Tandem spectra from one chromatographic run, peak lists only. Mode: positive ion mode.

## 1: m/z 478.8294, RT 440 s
        idx   ProductMz Intensity %
          1      83.083           2
          2      89.059           8
          3      95.084           2
          4      97.102           3
          5     102.072           2
          6     123.117           2
          7     124.083           2
          8     133.085          10
          9     134.088           2
         10     166.087           3
         11     177.112           5
         12     188.106           2
         13     199.128           2
         14     217.159           2
         15     221.136           2
         16     239.235           3
         17     259.108           2
         18     283.264         100
         19     284.265          13
         20     309.185           2
         21     362.228           3
         22     459.279           2
         23     470.252           1
         24     470.323           3
         25     470.822           2

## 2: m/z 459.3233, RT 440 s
        idx   ProductMz Intensity %
          1      85.097           1
          2      87.043           6
          3      89.060          23
          4      90.061           2
          5      91.069           2
          6      95.085           3
          7     102.067           2
          8     109.103           3
          9     117.094           2
         10     131.068           3
         11     133.085          27
         12     134.087           4
         13     146.092           2
         14     155.101           2
         15     175.098           2
         16     177.112          13
         17     199.124           3
         18     219.123           2
         19     221.142           4
         20     239.235           3
         21     265.170           4
         22     283.263         100
         23     284.267          24
         24     285.267           5
         25     353.216           2
         26     371.231           1
         27     456.788           2
         28     457.343           3

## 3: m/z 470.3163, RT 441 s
        idx   ProductMz Intensity %
          1      79.053           2
          2      81.070           4
          3      82.076           2
          4      89.059           7
          5      95.085           4
          6      97.103           2
          7     109.101           4
          8     123.115           4
          9     133.083           4
         10     141.175           2
         11     155.136           2
         12     166.091           6
         13     177.111           3
         14     188.100           3
         15     193.145           2
         16     210.060           3
         17     210.117           5
         18     221.227           2
         19     232.129           4
         20     239.239           7
         21     283.263         100
         22     284.266          22
         23     285.281           3
         24     289.158           3
         25     307.217           2
         26     351.201           2
         27     467.543           3
         28     470.314          10

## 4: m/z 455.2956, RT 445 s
        idx   ProductMz Intensity %
          1      98.971           3
          2     107.066           5
          3     159.118           3
          4     205.204           4
          5     218.020           5
          6     233.150           3
          7     235.171           5
          8     249.228           4
          9     268.182           3
         10     410.179           7
         11     452.514           4
         12     452.902           3
         13     453.255           4
         14     453.315           7
         15     453.507           5
         16     455.298         100

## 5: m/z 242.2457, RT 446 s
        idx   ProductMz Intensity %
          1      85.102          14
          2      86.103          15
          3     218.861          15
          4     224.238          14
          5     242.245         100

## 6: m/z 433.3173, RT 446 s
        idx   ProductMz Intensity %
          1      81.070          10
          2      98.984          47
          3     116.993           6
          4     177.113           8
          5     224.173           7
          6     228.217           6
          7     255.232         100
          8     256.236          30
          9     270.115           8
         10     283.265          11
         11     312.285           5
         12     327.284           6
         13     374.388           5
         14     379.721           5
         15     410.276           7
         16     412.277           6
         17     431.305           6

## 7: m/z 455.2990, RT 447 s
        idx   ProductMz Intensity %
          1     103.042           7
          2     137.133           9
          3     145.100           6
          4     187.124           6
          5     275.253           5
          6     315.309           8
          7     317.287           7
          8     318.094           5
          9     386.175           7
         10     445.932           8
         11     452.474           9
         12     453.276           9
         13     453.329          12
         14     453.500           8
         15     455.299         100

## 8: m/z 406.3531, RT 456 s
        idx   ProductMz Intensity %
          1     133.075           2
          2     161.099           2
          3     162.050           1
          4     193.144           1
          5     255.232           1
          6     283.265         100
          7     283.986           1
          8     284.265          12
          9     285.272           5
         10     389.328          12
         11     390.318           1
         12     392.819           1

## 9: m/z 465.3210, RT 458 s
        idx   ProductMz Intensity %
          1      89.060         100
          2      95.084          30
          3     109.098          38
          4     175.121          36
          5     184.177          38
          6     201.074          32
          7     217.102          45
          8     233.227          32
          9     247.014          27
         10     279.186          22
         11     287.008          26
         12     297.280          61
         13     299.055          27
         14     299.271          31
         15     315.197          34
         16     345.280          28
         17     405.284          28
         18     407.298          39
         19     446.719          27
         20     457.829          32
         21     463.287          58
         22     463.376          23
         23     465.327          93

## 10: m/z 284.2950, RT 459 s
        idx   ProductMz Intensity %
          1      86.061           4
          2     123.117           6
          3     126.101           5
          4     133.095           6
          5     135.124           8
          6     143.160           3
          7     177.110           6
          8     226.894           6
          9     247.950           8
         10     259.902           4
         11     260.892           5
         12     284.297         100

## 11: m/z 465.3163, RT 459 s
        idx   ProductMz Intensity %
          1      89.061           9
          2      98.981          12
          3     109.099           8
          4     133.037           9
          5     177.113          14
          6     188.105          10
          7     191.179           8
          8     209.111          11
          9     217.103          15
         10     230.249          17
         11     255.231           7
         12     267.151          15
         13     267.175           9
         14     270.308           7
         15     276.162          11
         16     298.276          11
         17     345.276          11
         18     345.305          16
         19     372.290           7
         20     373.728          10
         21     384.312          13
         22     397.327          10
         23     403.320          11
         24     405.299           7
         25     421.338           8
         26     459.329           9
         27     463.272          10
         28     465.311         100

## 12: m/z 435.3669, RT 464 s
        idx   ProductMz Intensity %
          1      98.984         100
          2      99.079           3
          3     116.994           7
          4     133.083           3
          5     144.092           3
          6     147.118           6
          7     168.809           3
          8     207.100           3
          9     242.853           3
         10     243.160           5
         11     255.228          11
         12     268.175           2
         13     283.274           2
         14     284.270           3
         15     297.276           3
         16     306.907           3
         17     309.279           3
         18     310.280           5
         19     377.303           2
         20     416.346           2
         21     433.295           3
         22     433.357           5
         23     435.361           5

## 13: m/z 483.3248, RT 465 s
        idx   ProductMz Intensity %
          1      87.046           4
          2      99.115           3
          3     102.065           3
          4     102.098           2
          5     112.124           2
          6     117.090           2
          7     139.109           3
          8     144.098           3
          9     156.958           3
         10     172.139           2
         11     188.093           2
         12     193.161           2
         13     217.169           2
         14     217.245           2
         15     239.151           2
         16     279.236           2
         17     349.910           2
         18     353.230           2
         19     361.317           3
         20     407.296           2
         21     440.215           2
         22     467.278           2
         23     480.551           5
         24     481.139           2
         25     481.247           2
         26     481.350         100
         27     481.564           5
         28     483.329          69

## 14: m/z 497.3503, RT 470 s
        idx   ProductMz Intensity %
          1      80.055           7
          2      86.094           5
          3      87.041           5
          4      89.061           6
          5      99.080           6
          6     101.059           7
          7     123.118           6
          8     133.097           8
          9     136.080           6
         10     155.014           7
         11     171.139          21
         12     227.201          12
         13     243.286           5
         14     270.315           6
         15     276.706           6
         16     311.202           8
         17     311.304          11
         18     316.252           5
         19     458.337           6
         20     461.414           7
         21     476.342           5
         22     494.316          41
         23     494.564         100
         24     494.815          46
         25     495.322          14
         26     495.452           6
         27     495.566          41
         28     495.819           6

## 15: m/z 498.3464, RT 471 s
        idx   ProductMz Intensity %
          1      80.056           4
          2      87.044           4
          3      89.060          18
          4      95.086           5
          5     109.097           2
          6     133.085          14
          7     146.091           4
          8     155.100           3
          9     175.099           3
         10     177.112          10
         11     205.146           2
         12     212.167           2
         13     248.766           2
         14     265.163           2
         15     267.265           2
         16     284.185           2
         17     311.247           2
         18     311.295         100
         19     312.251           2
         20     312.297          14
         21     313.306           4
         22     371.288           2
         23     478.834           2
         24     495.325          15
         25     495.567          13
         26     495.824           7
         27     496.591           4
         28     498.345          18

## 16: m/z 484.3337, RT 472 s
        idx   ProductMz Intensity %
          1      89.057          16
          2      95.083           3
          3      97.101           5
          4     109.102           7
          5     113.090           4
          6     123.117           4
          7     125.130           3
          8     133.085           6
          9     141.130           5
         10     162.110           3
         11     166.087           8
         12     177.108           7
         13     214.151           4
         14     227.200           4
         15     249.183           5
         16     267.212           5
         17     267.265          16
         18     272.160           4
         19     311.294         100
         20     312.301          22
         21     323.291           4
         22     340.208           3
         23     351.199           3
         24     370.263           4
         25     426.138           4
         26     469.398           3
         27     481.349           5
         28     482.342           4

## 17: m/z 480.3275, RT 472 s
        idx   ProductMz Intensity %
          1      79.051           7
          2      87.044           6
          3      89.061          24
          4     133.088          23
          5     134.088          20
          6     137.127           6
          7     166.088           9
          8     171.156          11
          9     172.139           7
         10     175.132           5
         11     177.102           8
         12     183.169           9
         13     199.166           5
         14     201.181           9
         15     227.205           7
         16     267.225           7
         17     267.268           6
         18     275.059           6
         19     279.146           6
         20     283.260           6
         21     291.205           8
         22     311.295         100
         23     312.299          18
         24     351.196           8
         25     375.205          10
         26     429.286           7
         27     450.448           6
         28     473.256           6

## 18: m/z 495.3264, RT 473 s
        idx   ProductMz Intensity %
          1      87.044           3
          2      89.060          17
          3      90.062           2
          4     124.078           1
          5     131.072           2
          6     133.085          23
          7     134.087           1
          8     155.099           5
          9     175.098           3
         10     177.112          18
         11     178.115           2
         12     199.125           5
         13     221.136           4
         14     267.272           3
         15     309.194           1
         16     311.294         100
         17     312.298          22
         18     313.307           3
         19     492.513           1
         20     495.323          98

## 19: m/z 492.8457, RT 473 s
        idx   ProductMz Intensity %
          1      80.053           2
          2      81.069           2
          3      83.083           2
          4      85.101           1
          5      87.043           2
          6      89.058          17
          7      91.062           2
          8      95.084           2
          9     109.103           3
         10     131.071           2
         11     133.082           8
         12     143.106           3
         13     155.099           4
         14     175.094           2
         15     177.111           8
         16     178.115           2
         17     179.176           1
         18     199.123           4
         19     221.141           4
         20     267.263           5
         21     268.275           1
         22     283.265           1
         23     311.119           2
         24     311.294         100
         25     312.297          19
         26     313.295           3
         27     343.252           1
         28     356.323           2

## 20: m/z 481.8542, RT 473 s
        idx   ProductMz Intensity %
          1      85.101           4
          2      89.059           7
          3     103.033           2
          4     109.102           2
          5     115.112           2
          6     123.115           5
          7     133.085          12
          8     166.088           4
          9     173.155           4
         10     175.131           3
         11     177.114           2
         12     197.221           2
         13     221.138           3
         14     235.159           2
         15     250.164           3
         16     267.270          13
         17     311.295         100
         18     312.256           3
         19     312.298          23
         20     341.094           2
         21     351.194           2
         22     360.210           2
         23     430.255           2
         24     463.392           2
         25     465.269           2
         26     465.409           2
         27     479.520           2
         28     480.337           2

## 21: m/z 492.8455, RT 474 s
        idx   ProductMz Intensity %
          1      89.058          15
          2      95.084           4
          3      96.092           4
          4      98.983           9
          5     107.069           3
          6     124.080           4
          7     133.088           7
          8     166.091           3
          9     177.112           9
         10     179.126           3
         11     199.170           5
         12     220.025           3
         13     229.138           4
         14     232.134           4
         15     267.266           5
         16     283.182           6
         17     283.257           3
         18     301.214           4
         19     311.294         100
         20     312.298          20
         21     346.177           3
         22     362.732           3
         23     366.382           4
         24     391.130           3
         25     409.288           3
         26     437.325           3
         27     439.335           4
         28     449.470           4

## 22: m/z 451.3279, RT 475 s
        idx   ProductMz Intensity %
          1      80.054           4
          2      83.079           4
          3      85.101           3
          4      89.061          30
          5      90.062           3
          6      95.085           6
          7     109.099           5
          8     111.073           4
          9     125.136           4
         10     131.071           6
         11     133.086          23
         12     155.099           6
         13     161.116           4
         14     163.059           4
         15     164.105           4
         16     177.113          34
         17     183.171           6
         18     268.270           4
         19     280.186           3
         20     281.147           4
         21     283.171           7
         22     309.193           4
         23     311.295         100
         24     312.298          23
         25     318.207           5
         26     318.695           4
         27     353.205           4
         28     449.340           5

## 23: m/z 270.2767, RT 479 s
        idx   ProductMz Intensity %
          1      83.083           6
          2      85.100           4
          3     116.110           6
          4     138.017           4
          5     168.144           5
          6     268.265           4
          7     270.279         100

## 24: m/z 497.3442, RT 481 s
        idx   ProductMz Intensity %
          1     165.104           1
          2     231.085           1
          3     232.094           1
          4     256.242           1
          5     272.188           1
          6     311.287           1
          7     317.322           1
          8     383.981           1
          9     436.951           1
         10     479.033           1
         11     493.868           1
         12     494.564          11
         13     495.566           5
         14     497.345         100

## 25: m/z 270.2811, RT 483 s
        idx   ProductMz Intensity %
          1      83.084          12
          2      85.100           9
          3     270.279         100

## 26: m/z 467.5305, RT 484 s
        idx   ProductMz Intensity %
          1     170.840          15
          2     173.148          11
          3     202.178          12
          4     227.203          10
          5     242.246          11
          6     269.302           9
          7     291.305          15
          8     299.259           7
          9     352.328           8
         10     361.051           7
         11     407.285          10
         12     411.284           9
         13     411.901           7
         14     448.420           7
         15     465.317           9
         16     465.542           9
         17     467.537         100

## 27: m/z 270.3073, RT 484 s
        idx   ProductMz Intensity %
          1      84.078          46
          2      85.104         100
          3      95.092          33
          4      99.119          36
          5     131.071          60
          6     187.930          43
          7     235.039          49

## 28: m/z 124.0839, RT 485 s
        idx   ProductMz Intensity %
          1      83.060           3
          2     124.087         100

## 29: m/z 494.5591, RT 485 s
        idx   ProductMz Intensity %
          1      85.102          62
          2      89.059          90
          3      93.067          42
          4      98.984          65
          5      99.081          53
          6     111.117          62
          7     125.134          78
          8     150.065          50
          9     155.009          55
         10     163.149          80
         11     166.090          80
         12     171.142          73
         13     206.108          62
         14     211.956          45
         15     221.884          87
         16     224.125          65
         17     242.268          42
         18     246.033          53
         19     261.262          53
         20     311.294          60
         21     317.322          55
         22     383.690          67
         23     419.377          60
         24     427.321         100
         25     489.874          40
         26     491.244          40
         27     492.537          48

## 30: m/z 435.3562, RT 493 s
        idx   ProductMz Intensity %
          1      98.984         100
          2     113.133           2
          3     116.995          10
          4     149.133           2
          5     152.101           2
          6     165.159           2
          7     193.155           2
          8     216.990           2
          9     217.879           1
         10     231.000           3
         11     267.167           3
         12     311.292           4
         13     359.197           2
         14     432.251           2
         15     433.293           3
         16     433.357           2

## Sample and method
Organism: Homo sapiens
Mass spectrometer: maXis impact HD
Preparation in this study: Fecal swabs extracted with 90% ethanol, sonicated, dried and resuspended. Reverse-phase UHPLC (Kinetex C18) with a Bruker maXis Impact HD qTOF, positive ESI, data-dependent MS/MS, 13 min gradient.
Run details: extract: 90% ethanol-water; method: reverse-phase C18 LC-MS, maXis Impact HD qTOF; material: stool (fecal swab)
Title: American Gut Phase 1 - Metabolomics
